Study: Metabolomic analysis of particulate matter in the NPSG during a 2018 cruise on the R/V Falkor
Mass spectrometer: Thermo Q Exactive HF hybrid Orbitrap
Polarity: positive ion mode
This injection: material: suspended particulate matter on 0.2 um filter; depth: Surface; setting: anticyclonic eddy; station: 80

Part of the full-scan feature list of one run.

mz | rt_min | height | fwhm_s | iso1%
420.901 | 13.25 | 8.4e5 | 40 | 31
203.998 | 13.25 | 7.0e5 | 62 | -
244.024 | 13.27 | 1.1e7 | 61 | 14
260.001 | 13.27 | 2.2e6 | 61 | -
227.128 | 13.27 | 3.9e5 | 81 | -
94.547 | 13.31 | 4.0e5 | 28 | -
202.997 | 13.37 | 6.0e6 | 63 | -
250.988 | 13.39 | 1.6e7 | 72 | -
223.977 | 13.39 | 3.9e5 | 68 | -
268.014 | 13.40 | 1.1e6 | 84 | -
94.546 | 13.48 | 4.3e5 | 14 | -
142.939 | 13.60 | 1.2e7 | 3 | -
137.983 | 13.60 | 3.3e6 | 3 | -
224.979 | 13.60 | 3.0e6 | 4 | -
87.092 | 13.60 | 2.2e6 | 3 | -
146.980 | 13.60 | 1.5e6 | 641 | 5
122.006 | 13.60 | 1.3e6 | 3 | -
64.016 | 13.60 | 1.2e6 | 3 | -
252.977 | 13.60 | 1.1e6 | 5 | -
322.946 | 13.60 | 1.1e6 | 4 | 16
396.914 | 13.60 | 1.0e6 | 5 | 16
89.071 | 13.60 | 8.7e5 | 3 | -
101.071 | 13.60 | 8.0e5 | 4 | -
470.882 | 13.60 | 7.0e5 | 7 | 21
97.076 | 13.60 | 6.9e5 | 4 | -
75.056 | 13.60 | 6.5e5 | 4 | -
111.092 | 13.60 | 6.3e5 | 4 | -
99.056 | 13.60 | 6.0e5 | 4 | -
281.920 | 13.60 | 5.8e5 | 4 | -
226.976 | 13.60 | 5.4e5 | 4 | -
129.102 | 13.60 | 5.4e5 | 4 | -
98.072 | 13.60 | 5.1e5 | 4 | -
113.071 | 13.60 | 5.0e5 | 5 | -
127.087 | 13.60 | 4.4e5 | 4 | -
384.934 | 13.69 | 4.1e5 | 61 | 29
142.939 | 13.73 | 2.8e6 | 4 | -
123.081 | 13.76 | 1.4e6 | 520 | -
284.004 | 13.76 | 5.1e5 | 49 | 30
355.934 | 13.76 | 5.0e5 | 273 | -
142.939 | 13.79 | 9.7e5 | 4 | -
312.041 | 13.91 | 4.4e5 | 117 | -
128.954 | 14.08 | 4.0e6 | 5 | -
223.945 | 14.08 | 3.9e5 | 4 | -
128.954 | 14.14 | 4.3e5 | 6 | -
182.032 | 14.51 | 9.6e5 | 390 | -
296.046 | 14.51 | 9.5e5 | 368 | 5
128.954 | 14.83 | 4.9e7 | 4 | -
62.982 | 14.83 | 1.8e6 | 4 | -
120.973 | 14.83 | 7.7e5 | 4 | -
128.954 | 15.06 | 2.0e6 | 5 | -
62.982 | 15.06 | 1.0e6 | 4 | -
120.973 | 15.06 | 8.6e5 | 4 | -
64.016 | 15.06 | 4.7e5 | 4 | -
128.954 | 15.30 | 5.0e5 | 4 | -
128.954 | 15.39 | 1.4e7 | 3 | -
62.982 | 15.39 | 3.9e6 | 5 | -
122.007 | 15.39 | 2.8e6 | 4 | 13
120.972 | 15.39 | 2.2e6 | 3 | -
64.016 | 15.39 | 7.5e5 | 4 | -
87.092 | 15.39 | 7.1e5 | 4 | -
163.033 | 15.39 | 5.4e5 | 5 | -
137.984 | 15.39 | 5.3e5 | 4 | -
128.954 | 15.62 | 1.6e7 | 4 | -
62.982 | 15.62 | 3.6e6 | 4 | -
122.007 | 15.62 | 2.8e6 | 4 | 13
120.973 | 15.62 | 2.0e6 | 4 | -
64.016 | 15.62 | 7.1e5 | 4 | -
87.092 | 15.62 | 5.6e5 | 4 | -
137.984 | 15.62 | 4.6e5 | 4 | -
170.068 | 15.78 | 5.3e5 | 25 | -
128.954 | 15.99 | 6.1e5 | 4 | -
183.029 | 16.18 | 8.3e5 | 350 | -
128.954 | 16.28 | 2.9e6 | 4 | -
62.982 | 16.28 | 5.9e5 | 5 | -
120.973 | 16.28 | 5.3e5 | 4 | -
123.040 | 16.51 | 2.8e7 | 374 | -
313.000 | 16.52 | 5.0e5 | 349 | -
139.018 | 16.63 | 5.4e6 | 371 | -
166.064 | 16.63 | 3.2e6 | 370 | 6
181.031 | 16.63 | 3.0e6 | 349 | -
197.009 | 16.63 | 1.3e6 | 348 | -
180.044 | 16.63 | 1.0e6 | 370 | 7
225.021 | 16.63 | 6.3e5 | 351 | -
128.954 | 16.83 | 7.2e5 | 4 | -
124.041 | 16.84 | 3.6e6 | 372 | -
124.044 | 17.31 | 1.2e6 | 375 | -
239.021 | 17.31 | 4.6e5 | 272 | -
114.092 | 17.57 | 4.4e5 | 663 | 7
199.042 | 17.62 | 7.8e5 | 345 | -
61.040 | 17.63 | 5.7e5 | 423 | -
111.081 | 17.83 | 4.2e5 | 135 | -
125.038 | 17.87 | 4.2e6 | 372 | -
82.014 | 17.87 | 1.3e6 | 371 | -
155.982 | 17.87 | 6.0e5 | 347 | -
143.049 | 18.15 | 8.6e5 | 365 | -
142.052 | 18.60 | 7.5e5 | 363 | -
182.078 | 18.74 | 4.1e5 | 265 | -
141.051 | 18.80 | 5.7e6 | 365 | -
97.992 | 18.80 | 3.1e6 | 368 | -
166.046 | 18.81 | 9.3e5 | 374 | -
214.090 | 18.93 | 5.3e5 | 487 | -
151.035 | 19.12 | 1.0e6 | 352 | -
128.954 | 19.36 | 2.0e7 | 4 | -
62.982 | 19.36 | 6.0e6 | 4 | -
120.972 | 19.36 | 3.5e6 | 4 | 12
186.944 | 19.36 | 3.5e6 | 4 | -
226.936 | 19.36 | 1.5e6 | 5 | -
64.016 | 19.36 | 1.3e6 | 4 | -
202.922 | 19.36 | 6.4e5 | 5 | -
161.999 | 19.36 | 5.7e5 | 4 | -
87.092 | 19.36 | 5.6e5 | 4 | -
162.929 | 19.36 | 4.4e5 | 4 | -
100.025 | 19.56 | 1.2e6 | 300 | -
96.958 | 19.78 | 5.5e5 | 35 | -
137.984 | 19.81 | 8.6e5 | 24 | -
219.989 | 19.81 | 4.6e5 | 19 | -
122.006 | 19.83 | 4.3e6 | 31 | 12
163.033 | 19.83 | 9.3e5 | 29 | 14
244.935 | 19.84 | 5.2e5 | 23 | 25
284.927 | 19.87 | 5.9e5 | 22 | -
120.972 | 19.89 | 4.8e6 | 44 | 12
187.945 | 19.90 | 1.2e6 | 48 | 11
162.929 | 19.90 | 1.1e6 | 40 | -
203.956 | 19.90 | 7.4e5 | 35 | -
161.999 | 19.90 | 7.3e5 | 46 | -
136.950 | 19.90 | 5.2e5 | 45 | -
350.899 | 19.92 | 4.0e5 | 25 | 33
188.942 | 19.93 | 1.4e6 | 55 | -
416.871 | 19.93 | 4.2e5 | 31 | 29
186.944 | 19.95 | 9.8e6 | 56 | -
252.916 | 19.95 | 1.6e6 | 61 | 13
272.970 | 19.95 | 4.9e5 | 50 | -
74.097 | 19.96 | 3.4e6 | 606 | -
202.922 | 19.96 | 2.3e6 | 43 | -
227.937 | 19.99 | 8.2e5 | 63 | -
308.886 | 20.04 | 9.0e5 | 63 | -
268.893 | 20.06 | 1.5e6 | 60 | -
83.061 | 20.06 | 1.4e6 | 55 | -
293.909 | 20.06 | 9.1e5 | 63 | -
226.936 | 20.11 | 6.2e6 | 65 | -
424.851 | 20.11 | 8.8e5 | 40 | -
292.876 | 20.11 | 4.4e5 | 31 | -
530.815 | 20.13 | 1.5e6 | 35 | -
228.934 | 20.13 | 9.1e5 | 60 | -
504.837 | 20.13 | 5.2e5 | 83 | -
414.850 | 20.13 | 4.0e5 | 71 | -
292.908 | 20.14 | 7.1e6 | 75 | -
360.877 | 20.14 | 7.1e5 | 55 | -
60.045 | 20.19 | 2.3e6 | 320 | -
332.901 | 20.19 | 9.2e5 | 61 | -
374.857 | 20.19 | 8.1e5 | 62 | -
399.874 | 20.19 | 4.6e5 | 65 | -
398.872 | 20.23 | 2.6e6 | 76 | -
465.846 | 20.23 | 5.4e5 | 76 | -
402.870 | 20.23 | 4.1e5 | 18 | -
358.880 | 20.25 | 4.6e6 | 77 | -
570.810 | 20.25 | 1.1e6 | 75 | 23
254.932 | 20.25 | 4.0e5 | 64 | -
464.844 | 20.28 | 3.0e6 | 77 | -
62.061 | 20.29 | 1.9e6 | 10 | -
294.905 | 20.29 | 9.9e5 | 68 | -
400.870 | 20.35 | 4.3e5 | 60 | -
139.018 | 20.38 | 6.9e5 | 46 | -
359.881 | 20.41 | 8.1e5 | 61 | -
676.773 | 20.41 | 5.1e5 | 78 | -
372.893 | 20.41 | 4.1e5 | 37 | -
546.793 | 20.44 | 3.9e5 | 51 | -
74.097 | 20.46 | 1.5e6 | 6 | -
106.972 | 20.47 | 5.9e5 | 38 | -
62.061 | 20.56 | 2.1e6 | 14 | -
74.097 | 20.56 | 1.6e6 | 14 | -
94.546 | 20.56 | 5.0e5 | 16 | -
312.892 | 20.66 | 7.1e5 | 44 | -
144.927 | 20.68 | 9.9e6 | 57 | -
184.920 | 20.68 | 1.6e6 | 47 | -
334.874 | 20.68 | 1.3e6 | 47 | -
440.840 | 20.68 | 5.6e5 | 40 | -
290.884 | 20.69 | 3.6e6 | 47 | 3
396.849 | 20.69 | 1.4e6 | 55 | -
78.956 | 20.69 | 1.3e6 | 19 | -
396.874 | 20.69 | 8.1e5 | 42 | -
480.857 | 20.69 | 7.1e5 | 46 | -
502.838 | 20.69 | 6.9e5 | 45 | -
732.804 | 20.69 | 5.9e5 | 42 | -
626.839 | 20.69 | 4.7e5 | 35 | -
794.804 | 20.69 | 4.1e5 | 19 | -
480.820 | 20.69 | 4.1e5 | 49 | -
250.892 | 20.71 | 4.3e6 | 47 | -
356.856 | 20.71 | 2.1e6 | 57 | -
542.857 | 20.71 | 1.0e6 | 39 | -
462.820 | 20.72 | 9.8e5 | 55 | -
710.822 | 20.72 | 5.4e5 | 39 | -
146.925 | 20.74 | 7.7e5 | 52 | -
670.804 | 20.74 | 4.5e5 | 44 | -
682.825 | 20.74 | 4.2e5 | 36 | -
78.956 | 20.78 | 1.2e6 | 35 | -
418.857 | 20.78 | 7.9e5 | 40 | -
648.822 | 20.78 | 6.5e5 | 43 | -
502.814 | 20.78 | 5.7e5 | 58 | -
268.902 | 20.78 | 3.9e5 | 45 | -
105.043 | 20.80 | 1.4e6 | 38 | -
120.972 | 20.83 | 1.8e6 | 7 | -
724.817 | 20.85 | 5.0e5 | 41 | -
105.043 | 20.87 | 1.8e6 | 4 | -
564.839 | 20.87 | 7.3e5 | 46 | -
568.785 | 20.87 | 5.4e5 | 39 | -
120.972 | 20.88 | 1.7e6 | 30 | -
850.790 | 20.88 | 5.5e5 | 14 | -
651.825 | 20.88 | 4.4e5 | 22 | -
586.821 | 20.88 | 4.3e5 | 45 | -
60.045 | 20.90 | 2.2e6 | 19 | -
62.061 | 20.90 | 1.9e6 | 17 | -
74.097 | 20.91 | 1.1e6 | 23 | -
816.786 | 20.94 | 5.1e5 | 42 | -
123.041 | 20.96 | 2.8e6 | 6 | -
735.807 | 21.00 | 4.3e5 | 39 | -
123.041 | 21.02 | 2.5e6 | 4 | -
766.807 | 21.02 | 4.7e5 | 57 | -
808.799 | 21.02 | 4.6e5 | 31 | -
693.816 | 21.02 | 4.3e5 | 34 | -
677.814 | 21.02 | 4.2e5 | 47 | -
777.798 | 21.05 | 4.2e5 | 42 | -
94.546 | 21.06 | 4.6e5 | 13 | -
448.850 | 21.06 | 4.0e5 | 41 | -
60.045 | 21.08 | 1.9e6 | 4 | -
819.789 | 21.08 | 4.3e5 | 41 | -
298.923 | 21.12 | 5.0e5 | 41 | -
874.305 | 21.12 | 3.9e5 | 16 | -
314.903 | 21.13 | 3.8e6 | 80 | -
105.043 | 21.13 | 2.3e6 | 17 | -
354.895 | 21.13 | 1.5e6 | 71 | -
549.869 | 21.13 | 8.6e5 | 56 | -
466.887 | 21.13 | 4.4e5 | 57 | -
528.887 | 21.15 | 6.4e5 | 72 | -
60.045 | 21.16 | 1.8e6 | 24 | -
62.061 | 21.16 | 9.2e5 | 16 | -
130.958 | 21.22 | 2.7e6 | 75 | -
320.904 | 21.22 | 6.7e5 | 95 | -
425.868 | 21.22 | 6.6e5 | 45 | -
771.784 | 21.22 | 5.2e5 | 33 | -
274.910 | 21.24 | 7.8e7 | 83 | -
654.830 | 21.24 | 6.4e6 | 54 | -
782.775 | 21.24 | 1.6e6 | 46 | 16
633.851 | 21.24 | 1.0e6 | 61 | -
864.783 | 21.24 | 9.6e5 | 35 | -
342.886 | 21.24 | 8.0e5 | 70 | -
875.775 | 21.24 | 6.3e5 | 26 | -
667.793 | 21.24 | 5.5e5 | 23 | -
718.834 | 21.24 | 4.8e5 | 23 | -
678.778 | 21.24 | 4.7e5 | 20 | -
625.793 | 21.24 | 4.5e5 | 19 | -
94.046 | 21.25 | 3.2e6 | 26 | -
720.776 | 21.25 | 1.7e6 | 42 | -
488.869 | 21.25 | 4.5e5 | 41 | -
760.793 | 21.27 | 1.5e6 | 49 | 15
541.819 | 21.27 | 6.4e5 | 44 | -
822.794 | 21.28 | 3.1e6 | 42 | -
769.812 | 21.28 | 2.5e6 | 36 | -
236.922 | 21.28 | 1.3e6 | 85 | -
698.766 | 21.28 | 7.1e5 | 40 | -
802.781 | 21.28 | 5.6e5 | 27 | -
550.870 | 21.28 | 5.0e5 | 56 | -
426.868 | 21.28 | 4.4e5 | 72 | -
843.805 | 21.28 | 4.2e5 | 38 | -
709.784 | 21.28 | 4.0e5 | 21 | -
94.546 | 21.28 | 4.0e5 | 8 | -
340.882 | 21.30 | 4.0e7 | 81 | -
592.803 | 21.30 | 2.6e6 | 56 | 8
603.819 | 21.30 | 6.4e5 | 28 | -
636.794 | 21.31 | 2.8e6 | 54 | -
466.842 | 21.31 | 6.3e5 | 89 | -
380.900 | 21.33 | 1.6e7 | 81 | 5
208.939 | 21.33 | 6.9e6 | 85 | -
528.855 | 21.33 | 5.5e5 | 26 | -
812.304 | 21.33 | 5.2e5 | 33 | 62
128.954 | 21.34 | 3.9e8 | 89 | 1
234.918 | 21.34 | 1.0e8 | 86 | 2
168.946 | 21.34 | 5.0e7 | 89 | 1
318.900 | 21.34 | 2.6e7 | 82 | 4
380.874 | 21.34 | 2.3e7 | 77 | 4
296.918 | 21.34 | 1.9e7 | 85 | -
446.846 | 21.34 | 1.6e7 | 71 | -
402.882 | 21.34 | 1.6e7 | 79 | 6
526.883 | 21.34 | 1.5e7 | 72 | -
464.883 | 21.34 | 1.2e7 | 79 | 7
548.865 | 21.34 | 1.2e7 | 71 | -
486.865 | 21.34 | 1.1e7 | 71 | 6
632.848 | 21.34 | 1.1e7 | 57 | -
716.830 | 21.34 | 9.8e6 | 51 | 12
486.839 | 21.34 | 8.7e6 | 57 | -
570.847 | 21.34 | 8.5e6 | 57 | 8
800.812 | 21.34 | 8.2e6 | 50 | -
610.865 | 21.34 | 7.6e6 | 61 | -
552.811 | 21.34 | 7.3e6 | 54 | 7
694.848 | 21.34 | 6.7e6 | 61 | 11
252.928 | 21.34 | 6.4e6 | 82 | 3
508.847 | 21.34 | 5.1e6 | 57 | -
778.830 | 21.34 | 4.6e6 | 54 | 13
358.918 | 21.34 | 4.5e6 | 84 | -
738.812 | 21.34 | 4.2e6 | 51 | -
592.829 | 21.34 | 4.1e6 | 57 | 10
676.811 | 21.34 | 3.8e6 | 51 | -
530.831 | 21.34 | 3.3e6 | 46 | -
442.901 | 21.34 | 3.0e6 | 74 | -
105.043 | 21.34 | 3.0e6 | 14 | -
614.812 | 21.34 | 2.9e6 | 54 | 11
658.775 | 21.34 | 2.6e6 | 47 | -
698.795 | 21.34 | 2.5e6 | 51 | -
747.830 | 21.34 | 1.8e6 | 35 | -
789.821 | 21.34 | 1.8e6 | 34 | -
804.758 | 21.34 | 1.4e6 | 42 | 14
844.775 | 21.34 | 1.1e6 | 34 | -
612.838 | 21.34 | 1.1e6 | 36 | -
742.756 | 21.34 | 9.7e5 | 46 | -
106.972 | 21.34 | 8.2e5 | 49 | -
209.973 | 21.34 | 7.7e5 | 20 | -
302.905 | 21.34 | 7.3e5 | 84 | -
717.332 | 21.34 | 6.6e5 | 14 | -
655.833 | 21.34 | 6.3e5 | 35 | -
885.295 | 21.34 | 4.9e5 | 24 | -
634.852 | 21.34 | 4.9e5 | 50 | -
686.331 | 21.34 | 4.5e5 | 25 | -
128.576 | 21.34 | 3.9e5 | 26 | -
424.864 | 21.35 | 1.1e7 | 71 | -
884.794 | 21.35 | 3.6e6 | 42 | -
674.839 | 21.35 | 2.8e6 | 35 | 15
358.893 | 21.35 | 2.6e6 | 75 | -
685.830 | 21.35 | 2.4e6 | 34 | -
420.867 | 21.35 | 2.3e6 | 73 | -
862.813 | 21.35 | 2.0e6 | 54 | -
275.914 | 21.35 | 2.0e6 | 83 | -
696.820 | 21.35 | 1.4e6 | 30 | 13
623.829 | 21.35 | 7.8e5 | 34 | -
579.865 | 21.35 | 6.4e5 | 22 | -
759.823 | 21.35 | 6.4e5 | 11 | -
770.314 | 21.35 | 5.9e5 | 26 | -
740.783 | 21.35 | 5.3e5 | 11 | -
855.765 | 21.35 | 4.2e5 | 18 | -
212.936 | 21.37 | 6.1e6 | 86 | -
811.803 | 21.37 | 2.3e6 | 36 | 14
853.794 | 21.37 | 2.0e6 | 35 | -
826.739 | 21.37 | 8.9e5 | 45 | -
843.305 | 21.37 | 6.6e5 | 24 | -
398.885 | 21.37 | 6.4e5 | 35 | -
605.793 | 21.37 | 5.9e5 | 27 | -
842.803 | 21.38 | 3.4e6 | 31 | -
705.839 | 21.38 | 2.1e6 | 36 | -
341.885 | 21.38 | 1.5e6 | 79 | -
749.802 | 21.38 | 9.5e5 | 29 | -
739.313 | 21.38 | 4.0e5 | 17 | -
780.802 | 21.40 | 1.2e6 | 35 | -
644.340 | 21.40 | 4.1e5 | 7 | -
727.821 | 21.41 | 2.5e6 | 36 | -
663.848 | 21.41 | 1.7e6 | 41 | -
601.847 | 21.41 | 1.6e6 | 35 | -
590.856 | 21.41 | 1.4e6 | 32 | -
447.850 | 21.41 | 9.2e5 | 70 | -
581.838 | 21.41 | 7.9e5 | 21 | -
729.793 | 21.41 | 6.8e5 | 29 | -
813.775 | 21.41 | 5.9e5 | 30 | -
539.847 | 21.41 | 5.8e5 | 30 | -
687.802 | 21.41 | 5.4e5 | 26 | -
633.349 | 21.41 | 4.5e5 | 9 | -
824.765 | 21.41 | 4.2e5 | 19 | -
550.837 | 21.41 | 4.0e5 | 30 | -
665.820 | 21.43 | 9.1e5 | 49 | -
675.340 | 21.43 | 5.6e5 | 26 | -
634.820 | 21.44 | 6.2e5 | 34 | -
728.323 | 21.44 | 5.6e5 | 24 | -
105.043 | 21.46 | 3.1e6 | 6 | -
643.838 | 21.46 | 1.7e6 | 36 | -
833.784 | 21.46 | 8.8e5 | 32 | 20
236.933 | 21.46 | 5.0e5 | 28 | -
583.810 | 21.46 | 4.8e5 | 11 | -
832.314 | 21.46 | 4.3e5 | 11 | -
748.331 | 21.46 | 4.2e5 | 29 | 83
211.952 | 21.46 | 4.0e5 | 9 | -
62.982 | 21.47 | 5.1e7 | 82 | -
78.956 | 21.47 | 8.9e5 | 12 | -
559.856 | 21.47 | 7.2e5 | 33 | -
105.988 | 21.47 | 5.1e5 | 16 | -
64.016 | 21.49 | 2.7e7 | 34 | 3
758.821 | 21.49 | 3.2e6 | 35 | -
831.813 | 21.49 | 1.5e6 | 34 | -
873.804 | 21.49 | 1.3e6 | 20 | 21
276.914 | 21.49 | 1.3e6 | 82 | -
621.856 | 21.49 | 1.2e6 | 36 | -
764.739 | 21.49 | 1.1e6 | 49 | -
527.887 | 21.49 | 1.1e6 | 73 | -
82.027 | 21.49 | 1.0e6 | 31 | -
251.944 | 21.49 | 9.6e5 | 7 | -
791.793 | 21.49 | 8.6e5 | 35 | -
801.314 | 21.49 | 8.5e5 | 21 | 114
317.916 | 21.49 | 8.2e5 | 10 | -
297.922 | 21.49 | 7.9e5 | 82 | -
561.829 | 21.49 | 5.1e5 | 20 | -
73.077 | 21.53 | 9.4e5 | 4 | -
